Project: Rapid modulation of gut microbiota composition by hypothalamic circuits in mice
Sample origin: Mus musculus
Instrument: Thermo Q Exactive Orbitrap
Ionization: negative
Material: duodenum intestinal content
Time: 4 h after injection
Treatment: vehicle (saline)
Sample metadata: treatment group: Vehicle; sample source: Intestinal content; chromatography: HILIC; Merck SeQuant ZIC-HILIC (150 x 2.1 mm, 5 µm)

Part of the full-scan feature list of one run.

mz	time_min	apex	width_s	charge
220.9273	27.54	5.3e4	39	-
224.0417	27.54	4.8e4	145	-
183.0550	27.54	4.7e4	189	-
160.8363	27.54	4.5e4	35	-
365.8324	27.54	4.0e4	39	-
266.9247	27.54	3.9e4	67	-
312.9291	27.54	3.4e4	68	-
86.0001	27.59	6.4e5	103	-
374.8800	27.59	1.2e5	103	-
132.9555	27.59	8.8e4	106	-
90.9904	27.59	7.3e4	141	-
390.8539	27.59	6.1e4	71	-
363.8348	27.59	6.1e4	80	-
190.0189	27.59	4.7e4	51	-
226.0653	27.59	4.3e4	77	-
185.0939	27.59	3.3e4	29	-
197.0675	27.59	2.9e4	19	-
280.2365	27.59	2.7e4	42	-
68.9958	27.64	7.6e5	19	-
316.9213	27.64	2.7e5	189	-
157.9773	27.64	1.8e5	228	-
401.8988	27.64	1.1e5	93	-
249.9219	27.64	8.4e4	29	-
205.8403	27.64	5.2e4	221	-
293.8228	27.64	3.9e4	42	-
154.9294	27.64	3.8e4	96	-
160.9165	27.64	3.5e4	138	-
305.8762	27.70	9.9e4	170	-
295.8202	27.70	4.8e4	118	-
130.9935	27.70	4.1e4	73	-
401.2913	27.70	4.0e4	80	-
376.8769	27.70	3.4e4	29	-
184.0738	27.70	3.3e4	64	-
327.0946	27.70	2.9e4	35	-
271.2276	27.70	2.4e4	32	-
259.8159	27.75	3.6e5	173	-
186.8649	27.75	1.5e5	173	-
262.8830	27.75	1.2e5	170	-
221.8428	27.75	8.3e4	96	-
278.8571	27.75	6.2e4	42	-
224.8275	27.75	6.1e4	135	-
316.9103	27.75	5.7e4	154	-
117.9300	27.75	3.7e4	109	-
173.0577	27.75	3.2e4	100	-
192.0345	27.75	3.2e4	39	-
210.8432	27.80	3.2e4	54	-
154.0158	27.80	2.5e4	22	-
90.9816	27.86	2.7e5	35	-
320.8421	27.86	6.6e4	125	-
123.0628	27.86	3.3e4	48	-
262.9374	27.86	2.8e4	35	-
228.9826	27.91	1.4e5	29	-
120.9292	27.91	3.1e4	29	-
148.9812	27.91	3.0e4	64	-
188.9337	27.96	4.4e4	22	-
113.0258	27.96	3.8e4	147	-
204.9324	27.96	3.7e4	58	-
248.9219	28.02	6.2e5	183	-
203.9373	28.02	7.5e4	157	-
235.8646	28.02	7.4e4	183	-
237.8615	28.02	6.9e4	119	-
258.8188	28.02	6.7e4	131	-
187.8725	28.02	6.6e4	35	-
136.9111	28.02	6.4e4	144	-
229.9376	28.02	6.2e4	157	-
246.9272	28.02	5.9e4	48	-
453.3047	28.02	5.7e4	45	-
144.9786	28.02	4.4e4	26	-
143.0362	28.02	4.1e4	35	-
365.8320	28.02	3.8e4	67	-
91.0975	28.02	3.3e4	22	-
120.9026	28.02	2.6e4	16	-
250.9201	28.02	2.4e4	45	-
125.9301	28.07	1.1e5	64	-
264.8801	28.07	9.2e4	131	-
117.0571	28.07	4.2e4	26	-
177.0420	28.07	2.1e4	29	-
91.0277	28.13	2.6e5	29	-
138.0321	28.13	4.8e4	109	-
222.8961	28.13	3.5e4	29	-
281.2485	28.13	2.8e4	26	-
209.9348	28.18	4.7e4	19	-
280.8542	28.18	4.4e4	109	-
172.9423	28.18	3.6e4	42	-
304.2364	28.18	3.6e4	105	-
222.9032	28.18	2.9e4	32	-
80.9753	28.23	9.3e5	13	-
91.0289	28.23	1.7e5	13	-
121.0420	28.23	3.0e4	35	-
121.9526	28.28	4.0e4	48	-
110.9866	28.28	2.7e4	19	-
216.8814	28.34	1.8e5	64	-
61.9863	28.34	7.1e4	42	-
401.2914	28.34	4.7e4	77	-
261.8129	28.34	4.6e4	134	-
178.0268	28.34	2.8e4	19	-
255.8222	28.39	9.6e5	208	-
257.8192	28.39	9.4e5	173	-
68.9958	28.39	8.0e5	32	-
132.8691	28.39	6.7e5	247	-
132.9931	28.39	6.0e5	167	-
182.9818	28.39	3.1e5	105	-
187.9426	28.39	7.9e4	141	-
253.8267	28.39	6.8e4	83	-
146.0372	28.39	3.0e4	19	-
244.9853	28.39	2.9e4	32	-
185.0937	28.39	2.5e4	16	-
91.0280	28.45	2.7e5	22	-
182.9785	28.45	1.0e5	16	-
220.9273	28.45	4.8e4	77	-
191.0204	28.45	4.3e4	83	-
104.0363	28.45	3.5e4	22	-
138.9720	28.45	2.9e4	19	-
124.8923	28.50	2.6e4	22	-
238.0207	28.55	3.0e4	45	-
135.0519	28.55	3.0e4	74	-
243.0625	28.55	2.6e4	51	-
90.9813	28.60	2.7e5	38	-
125.9301	28.60	1.5e5	32	-
91.0270	28.60	1.5e5	13	-
183.0052	28.60	1.1e5	42	-
159.8463	28.60	9.3e4	125	-
91.9908	28.60	6.6e4	138	-
181.9006	28.60	4.5e4	147	-
90.9871	28.60	4.2e4	64	-
94.9726	28.60	3.6e4	48	-
316.9109	28.60	3.1e4	70	-
132.0679	28.60	3.1e4	99	-
410.1620	28.60	2.3e4	19	-
182.9980	28.66	2.6e5	29	-
229.0058	28.66	2.0e5	176	-
181.9387	28.66	8.9e4	269	-
182.9236	28.66	6.0e4	32	-
201.8026	28.66	5.5e4	115	-
213.9115	28.66	3.3e4	22	-
177.9139	28.66	3.1e4	86	-
147.9713	28.66	3.0e4	45	-
61.9888	28.71	2.5e5	19	-
256.8220	28.71	6.9e4	135	-
173.0576	28.71	3.4e4	112	-
222.9031	28.71	3.1e4	35	-
167.0473	28.71	2.7e4	22	-
174.0419	28.76	4.0e4	70	-
327.0949	28.76	2.6e4	38	-
188.0107	28.76	2.0e4	26	-
182.9818	28.82	3.9e5	145	-
146.9623	28.82	6.7e4	45	-
182.9745	28.82	6.4e4	41	-
137.0005	28.82	4.8e4	128	-
213.8798	28.82	3.7e4	35	-
237.9506	28.82	3.0e4	48	-
209.9348	28.82	2.9e4	29	-
156.0677	28.82	2.9e4	61	-
280.2365	28.82	2.7e4	54	-
228.9851	28.87	1.9e5	38	-
199.8057	28.87	1.9e5	150	-
112.9910	28.87	6.7e4	48	-
148.0450	28.87	4.7e4	174	-
187.8729	28.87	3.4e4	32	-
100.0048	28.92	4.2e4	67	-
228.9033	28.92	3.6e4	16	-
127.0527	28.92	3.3e4	16	-
134.0509	28.92	2.4e4	35	-
160.0416	28.92	2.3e4	26	-
90.9809	28.98	2.3e5	32	-
146.9610	28.98	7.4e4	73	-
514.2835	28.98	4.9e4	73	-
192.0347	28.98	3.5e4	67	-
101.9819	28.98	2.8e4	29	-
115.0413	28.98	2.4e4	38	-
350.1258	28.98	2.2e4	29	-
61.9865	29.03	8.6e4	41	-
154.0158	29.03	3.7e4	38	-
253.8350	29.03	3.7e4	199	-
104.0364	29.03	3.5e4	26	-
192.0678	29.03	3.4e4	118	-
246.9272	29.03	3.3e4	38	-
146.0372	29.03	3.2e4	26	-
86.0013	29.03	3.0e4	29	-
311.2231	29.03	3.0e4	45	-
151.0160	29.03	2.1e4	35	-
122.8955	29.08	4.9e4	29	-
226.0651	29.08	3.6e4	29	-
338.8133	29.08	3.6e4	32	-
202.9298	29.08	3.3e4	74	-
262.9373	29.14	3.8e4	64	-
121.9454	29.19	9.7e5	192	-
68.9958	29.19	8.9e5	51	-
71.0139	29.19	2.3e5	260	-
166.0268	29.19	2.4e4	26	-
283.2646	29.19	2.2e4	38	-
228.9008	29.24	3.8e4	45	-
336.8161	29.24	3.8e4	26	-
213.9115	29.24	3.6e4	58	-
263.8909	29.24	2.7e4	29	-
90.9814	29.35	2.0e5	35	-
210.8433	29.35	3.3e4	145	-
121.9526	29.35	2.6e4	54	-
173.9665	29.40	1.0e5	247	-
232.0464	29.40	4.1e4	93	-
120.9292	29.40	2.8e4	58	-
186.0427	29.40	2.7e4	38	-
113.0564	29.40	2.7e4	57	-
183.0106	29.40	2.4e4	51	-
162.9835	29.45	9.3e4	105	-
145.0518	29.45	8.3e4	208	-
146.9732	29.45	7.5e4	89	-
119.0262	29.45	2.0e4	32	-
157.0127	29.51	9.5e4	13	-
156.0063	29.51	8.1e4	105	-
183.0542	29.51	5.2e4	93	-
91.0015	29.56	7.2e5	26	-
183.0053	29.56	1.0e5	67	-
121.9455	29.62	9.7e5	19	-
132.9931	29.62	7.6e5	80	1
182.9979	29.62	3.3e5	64	-
146.9738	29.62	6.5e4	26	-
182.9228	29.62	6.5e4	64	-
91.0177	29.62	4.8e4	106	-
169.0630	29.62	2.2e4	35	-
228.9852	29.67	2.1e5	29	-
90.9975	29.67	9.4e4	22	-
140.0114	29.67	6.5e4	80	-
112.9828	29.67	5.3e4	29	-
90.9899	29.67	3.9e4	106	-
322.8389	29.72	2.2e4	29	-
115.0414	29.78	3.0e4	32	-
151.0523	29.78	2.3e4	39	-
68.9959	29.83	9.7e5	13	-
91.0123	29.83	6.7e4	80	-
92.0107	29.83	4.8e4	81	-
146.0219	29.83	3.3e4	58	-
137.0117	29.83	2.7e4	45	-
143.0362	29.83	2.3e4	22	-
193.0877	29.83	2.3e4	38	-
81.9786	29.83	2.2e4	26	-
91.0149	29.88	7.3e4	48	-
83.0256	29.94	4.1e5	115	-
182.9970	29.94	3.1e5	81	-
112.9910	29.94	7.0e4	42	-
200.0323	29.94	3.2e4	94	-
400.2790	29.94	2.8e4	84	-
167.0213	29.94	2.5e4	58	-
91.0275	29.99	1.8e5	42	-
208.8456	29.99	3.1e4	64	-
144.0467	29.99	2.1e4	32	-
82.9724	30.04	4.8e5	61	-
289.0678	30.04	2.5e4	48	-
132.9896	30.04	2.2e4	32	-
271.2275	30.04	2.0e4	32	-
68.9958	30.10	9.6e5	19	-
182.9825	30.10	4.6e5	116	-
229.0865	30.10	3.8e4	141	-
94.9726	30.15	2.3e4	16	-
164.0115	30.15	1.9e4	26	-
158.9922	30.20	2.2e4	68	-
181.9484	30.31	4.0e4	26	-
112.8974	30.31	3.4e4	16	-
424.1777	30.31	3.1e4	26	-
169.0154	30.31	3.1e4	71	-
182.9979	30.37	3.2e5	97	-
137.0003	30.37	4.1e4	42	-
112.9922	30.37	3.1e4	35	-
295.2279	30.37	2.8e4	48	-
193.0876	30.37	2.8e4	106	-
267.0209	30.37	2.6e4	26	-
211.0364	30.37	2.6e4	48	-
363.8349	30.37	2.5e4	23	-
127.0050	30.37	2.3e4	26	-
154.9294	30.37	2.1e4	36	-
228.9027	30.42	4.4e4	109	-
99.9268	30.42	3.0e4	23	-
145.0160	30.42	2.6e4	74	-
92.0351	30.42	2.5e4	45	-
132.0679	30.42	2.4e4	23	-
82.9724	30.47	5.6e5	48	-
83.0255	30.47	4.4e5	26	-
140.9873	30.47	8.0e4	58	-
182.9233	30.47	7.8e4	42	-
154.8819	30.47	6.2e4	26	-
149.9894	30.47	4.0e4	39	-
215.0331	30.47	3.9e4	45	-
514.2837	30.47	3.9e4	58	-
173.0473	30.47	3.8e4	48	-
410.1622	30.47	3.7e4	61	-
177.0424	30.47	3.5e4	90	-
148.0296	30.47	3.1e4	129	-
127.0527	30.47	3.1e4	203	-
91.0189	30.47	2.7e4	32	-
162.9136	30.47	2.1e4	23	-
144.0466	30.47	2.0e4	48	-
156.0063	30.53	1.0e5	61	-
183.0102	30.53	2.6e4	71	-
183.0053	30.58	1.4e5	103	-
137.0117	30.58	3.8e4	68	-
157.8732	30.58	3.4e4	55	-
135.0519	30.58	2.3e4	58	-
167.0473	30.58	2.2e4	26	-
131.0110	30.58	2.1e4	42	-
143.0362	30.64	3.4e4	16	-
174.0419	30.64	3.2e4	36	-
119.0264	30.64	2.6e4	32	-
141.0214	30.64	2.5e4	19	-
94.0122	30.64	2.5e4	32	-
164.0114	30.64	2.4e4	52	-
213.0001	30.64	2.2e4	84	-
66.0097	30.69	4.3e5	26	-
90.0102	30.69	3.0e4	87	-
128.9343	30.74	8.3e5	636	-
138.0321	30.74	1.1e5	167	-
293.1777	30.74	4.0e4	42	-
134.9771	30.74	3.5e4	238	-
423.2749	30.74	3.3e4	126	-
222.9984	30.74	3.2e4	123	-
142.9829	30.74	3.1e4	29	-
189.8628	30.74	2.3e4	26	-
112.0054	30.74	2.1e4	45	-
90.9813	30.80	1.6e5	48	-
137.0004	30.80	6.1e4	26	-
146.9610	30.80	5.3e4	103	-
195.9771	30.80	3.3e4	106	-
181.9005	30.80	3.2e4	74	-
112.9551	30.80	2.1e4	55	-
169.0153	30.85	2.9e4	32	-
179.0218	30.85	2.5e4	23	-
132.9475	30.85	2.2e4	55	-
185.0233	30.85	2.1e4	39	-
84.0288	30.85	2.0e4	32	-
327.2331	30.90	3.2e4	58	-
113.0258	30.90	3.2e4	139	-
110.9866	30.90	2.8e4	39	-
229.9376	30.90	2.3e4	55	-
168.0314	30.90	2.2e4	58	-
156.0676	30.90	2.1e4	23	-
180.0344	30.96	2.3e4	29	-
175.0620	31.01	2.4e4	55	-
91.0016	31.07	5.5e5	39	-
82.9724	31.07	5.0e5	42	-
91.0277	31.07	1.6e5	90	-
183.0555	31.07	7.3e4	100	-
191.0202	31.07	2.5e4	106	-
304.2362	31.07	2.2e4	29	-
139.9173	31.07	2.0e4	55	-
132.9931	31.12	7.7e5	77	-
173.0575	31.12	3.2e4	65	-
325.2387	31.12	3.1e4	48	-
194.0830	31.12	3.0e4	65	-
147.0211	31.12	2.6e4	48	-
158.9921	31.12	2.6e4	29	-
185.8963	31.12	2.6e4	32	-
222.9031	31.12	2.2e4	26	-
177.9138	31.12	2.2e4	23	-
128.9343	31.17	7.5e5	19	-
132.8691	31.17	7.3e5	26	-
151.0161	31.17	3.6e4	122	-
115.0413	31.17	2.5e4	48	-
113.0191	31.17	2.0e4	39	-
742.5405	31.23	3.1e4	90	-
109.0169	31.23	2.6e4	90	-
208.8456	31.23	2.3e4	55	-
61.9863	31.28	8.0e4	71	-
153.0317	31.28	6.7e4	81	-
112.9827	31.28	6.3e4	65	-
171.8326	31.28	3.7e4	65	-
173.0473	31.33	3.9e4	48	-
514.2836	31.33	2.5e4	45	-
170.8718	31.33	2.2e4	65	-
202.9298	31.39	2.9e4	81	-
119.9871	31.39	2.7e4	168	-
94.0167	31.39	2.4e4	26	-
143.0362	31.39	2.3e4	26	-
213.9380	31.39	2.2e4	16	-
169.0882	31.39	2.0e4	77	-
83.0255	31.44	5.0e5	61	-
140.0114	31.44	7.4e4	32	-
112.9911	31.44	6.7e4	52	-
99.0096	31.44	3.5e4	100	-
200.9320	31.44	3.0e4	84	-
295.2281	31.44	2.6e4	42	-
766.5411	31.44	2.4e4	23	-
337.2056	31.44	2.3e4	61	-
116.9085	31.50	1.0e5	210	-
193.9794	31.50	2.9e4	55	-
68.0142	31.50	2.8e4	136	-
91.0220	31.50	2.8e4	87	-
112.9920	31.55	6.7e4	19	-
146.0219	31.55	2.3e4	39	-
164.8920	31.55	2.0e4	32	-
137.0004	31.60	6.4e4	35	-
211.0364	31.60	3.8e4	71	-
228.9037	31.60	3.0e4	26	-
176.8442	31.60	2.2e4	42	-
153.0316	31.66	6.5e4	23	-
182.9250	31.71	5.0e4	29	-
164.0114	31.71	3.2e4	39	-
123.9357	31.71	3.2e4	158	-
229.0164	31.71	2.9e4	42	-
140.0114	31.76	7.7e4	35	-
182.9707	31.76	3.8e4	42	-
177.0424	31.76	2.8e4	45	-
